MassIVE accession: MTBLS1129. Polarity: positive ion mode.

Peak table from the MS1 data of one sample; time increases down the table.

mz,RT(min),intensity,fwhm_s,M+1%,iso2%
764.541,10.60,2.3e4,2,-,-
784.864,10.60,2.0e4,1,-,-
765.543,10.60,1.9e4,2,96,-
870.549,10.60,1.8e4,1,-,-
410.761,10.60,1.8e4,2,-,-
385.900,10.60,1.8e4,1,-,-
793.559,10.60,1.7e4,1,64,-
751.054,10.60,1.4e4,2,-,-
772.057,10.60,1.4e4,1,-,-
218.911,10.60,1.4e4,2,-,-
336.219,10.60,1.3e4,3,-,-
689.557,10.60,1.3e4,2,-,-
456.755,10.60,1.2e4,2,67,-
896.541,10.60,1.2e4,1,-,-
450.733,10.60,1.2e4,2,-,-
868.530,10.60,1.0e4,2,-,-
259.935,10.60,1.0e4,1,-,-
223.987,10.60,1.0e4,6,-,-
738.522,10.60,8.2e3,2,-,-
820.616,10.60,8.0e3,2,-,-
781.060,10.60,7.2e3,1,-,-
577.519,10.61,3.0e4,3,39,-
362.235,10.61,3.0e4,2,-,-
716.519,10.61,2.8e4,2,33,-
463.741,10.61,2.6e4,2,42,-
575.502,10.61,2.3e4,3,-,-
273.914,10.61,2.1e4,2,-,-
381.741,10.61,2.0e4,2,52,-
395.758,10.61,1.9e4,2,38,-
476.307,10.61,1.9e4,3,-,-
403.765,10.61,1.9e4,2,-,-
404.784,10.61,1.9e4,2,53,-
405.787,10.61,1.8e4,2,-,-
797.624,10.61,1.7e4,1,-,-
339.218,10.61,1.6e4,2,-,-
753.537,10.61,1.6e4,2,-,-
364.261,10.61,1.5e4,2,-,-
477.753,10.61,1.5e4,2,-,-
777.546,10.61,1.5e4,1,-,-
548.407,10.61,1.4e4,2,-,-
387.268,10.61,1.4e4,2,-,-
721.479,10.61,1.4e4,2,-,-
522.391,10.61,1.4e4,2,-,-
380.268,10.61,1.4e4,2,-,-
776.551,10.61,1.4e4,2,-,-
426.318,10.61,1.3e4,2,51,-
331.844,10.61,1.3e4,2,-,-
730.579,10.61,1.3e4,1,-,-
743.527,10.61,1.3e4,2,-,-
343.191,10.61,1.3e4,2,-,-
361.272,10.61,1.3e4,2,-,-
394.750,10.61,1.3e4,2,-,-
382.748,10.61,1.2e4,2,-,-
476.752,10.61,1.1e4,2,-,-
731.595,10.61,1.1e4,2,-,-
416.790,10.61,1.1e4,2,-,-
391.265,10.61,1.0e4,2,-,-
240.965,10.61,1.0e4,2,-,-
823.526,10.61,9.9e3,3,-,-
293.177,10.61,9.4e3,2,-,-
828.692,10.61,8.2e3,1,-,-
538.389,10.61,7.5e3,2,-,-
549.483,10.61,7.4e3,2,-,-
599.498,10.61,7.1e3,2,-,-
561.521,10.61,6.5e3,2,-,-
739.470,10.61,6.3e3,2,-,-
611.546,10.61,6.2e3,2,-,-
294.170,10.61,6.1e3,2,-,-
334.204,10.61,6.0e3,2,-,-
537.715,10.61,5.9e3,2,-,-
625.514,10.61,5.7e3,3,-,-
583.508,10.61,5.2e3,2,-,-
925.503,10.61,5.2e3,3,-,-
639.280,10.61,4.6e3,2,-,-
247.891,10.61,2.9e4,7,-,-
627.533,10.61,2.3e4,3,48,-
601.517,10.61,2.1e4,2,44,-
100.955,10.61,2.1e4,3,-,-
143.980,10.61,1.3e4,2,-,-
299.885,10.61,1.2e4,2,-,-
369.740,10.61,1.2e4,2,-,-
490.811,10.61,9.1e3,3,-,-
473.734,10.61,8.6e3,2,-,-
629.546,10.61,7.4e3,3,-,-
481.232,10.61,7.3e3,3,-,-
360.845,10.61,6.8e3,2,-,-
549.491,10.61,6.6e3,3,-,-
407.254,10.61,5.9e3,2,-,-
451.746,10.61,5.8e3,2,-,-
493.236,10.61,5.3e3,2,-,-
407.761,10.62,2.2e4,2,41,-
605.552,10.62,1.8e4,3,51,-
347.816,10.62,1.2e4,9,-,-
472.731,10.62,1.2e4,3,-,-
167.984,10.62,8.6e3,4,-,-
327.200,10.62,6.2e3,4,-,-
200.973,10.62,4.3e3,4,-,-
163.989,10.62,2.6e4,3,-,-
124.955,10.62,1.7e4,4,-,-
303.884,10.62,8.6e3,7,-,-
173.928,10.62,6.0e3,11,-,-
943.397,10.63,2.0e4,1,-,-
945.397,10.63,1.6e4,2,-,-
369.350,10.63,1.2e4,4,-,-
91.504,10.63,1.1e4,6,-,-
941.387,10.63,7.8e3,1,-,-
215.924,10.63,7.0e3,8,-,-
969.412,10.63,6.9e3,1,-,-
259.895,10.63,5.0e3,2,-,-
947.405,10.63,4.2e3,1,-,-
467.212,10.63,3.6e3,2,-,-
225.911,10.63,2.7e4,3,-,-
174.954,10.63,2.5e4,3,-,-
126.969,10.63,1.3e4,2,-,-
133.927,10.63,1.3e4,3,-,-
197.915,10.63,9.2e3,3,-,-
99.512,10.63,8.2e3,5,-,-
279.092,10.63,8.0e3,15,-,-
176.951,10.63,7.7e3,1,-,-
231.138,10.63,7.5e3,3,-,-
108.961,10.63,6.9e3,6,-,-
117.958,10.63,6.4e3,6,-,-
243.919,10.63,5.6e3,7,-,-
184.984,10.63,5.2e3,7,-,-
296.860,10.63,4.8e3,3,-,-
213.888,10.63,4.7e3,3,-,-
277.856,10.63,3.9e3,3,-,-
204.890,10.63,3.8e3,5,-,-
175.094,10.63,3.5e3,3,-,-
81.520,10.64,3.0e4,9,-,-
90.507,10.64,2.7e4,5,-,-
247.163,10.64,1.9e4,3,-,-
111.983,10.64,1.8e4,18,-,-
115.962,10.64,1.6e4,6,-,-
125.083,10.64,1.3e4,7,-,-
238.943,10.64,1.1e4,3,-,-
186.955,10.64,1.0e4,6,-,-
163.097,10.64,9.6e3,8,-,-
165.111,10.64,9.5e3,5,-,-
156.984,10.64,8.1e3,4,-,-
149.081,10.64,7.2e3,5,-,-
237.862,10.64,6.9e3,3,-,-
245.914,10.64,5.3e3,3,-,-
209.935,10.64,5.0e3,2,-,-
189.113,10.64,4.9e3,4,-,-
100.510,10.64,4.2e3,5,-,-
69.995,10.64,3.8e3,2,-,-
293.856,10.64,3.7e3,5,-,-
184.002,10.64,1.8e4,10,-,-
68.993,10.64,1.4e4,14,-,-
238.940,10.64,9.0e3,3,-,-
101.950,10.64,5.7e3,8,-,-
280.887,10.64,5.3e3,5,-,-
201.973,10.64,4.9e3,3,-,-
266.935,10.64,4.9e3,3,-,-
262.915,10.64,4.6e3,3,-,-
136.462,10.64,4.4e3,8,-,-
69.993,10.64,4.0e3,3,-,-
258.887,10.65,1.3e4,31,-,-
127.966,10.65,7.4e3,4,-,-
231.904,10.65,7.2e3,9,-,-
154.003,10.65,4.4e3,14,-,-
118.064,10.66,1.4e4,11,8,-
149.955,10.66,8.1e3,8,-,-
98.511,10.66,7.5e3,21,-,-
199.186,10.66,4.5e3,5,-,-
275.888,10.67,1.7e4,9,-,-
288.920,10.67,9.7e3,7,-,-
276.895,10.67,9.5e3,14,-,-
61.007,10.67,9.5e3,8,-,-
73.531,10.67,4.9e3,11,-,-
189.960,10.68,5.4e3,6,-,-
89.939,10.68,5.1e3,14,-,-
112.955,10.68,2.8e4,15,-,-
156.040,10.68,8.4e3,12,-,-
265.900,10.68,4.9e3,8,-,-
325.870,10.68,4.0e3,13,-,-
260.922,10.69,2.2e4,7,-,-
392.814,10.69,1.2e4,7,-,-
236.939,10.69,1.0e4,31,-,-
239.966,10.69,1.4e4,7,-,-
176.970,10.69,8.3e3,14,-,-
331.841,10.69,7.6e3,8,-,-
82.014,10.69,7.5e3,14,-,-
56.966,10.69,4.1e3,14,-,-
123.040,10.70,1.7e4,14,-,-
167.548,10.70,5.1e3,16,-,-
273.951,10.70,6.2e3,5,-,-
244.946,10.70,5.5e3,8,-,-
298.040,10.70,3.9e3,5,-,-
261.891,10.70,3.7e3,2,-,-
167.012,10.71,2.2e4,18,-,-
237.907,10.71,6.6e3,4,-,-
344.874,10.71,4.1e3,8,-,-
282.903,10.71,3.7e3,7,-,-
257.975,10.71,4.5e3,10,-,-
156.981,10.71,3.7e3,2,-,-
297.875,10.72,8.9e3,14,21,-
168.023,10.72,4.4e3,15,-,-
139.017,10.73,8.8e3,19,-,-
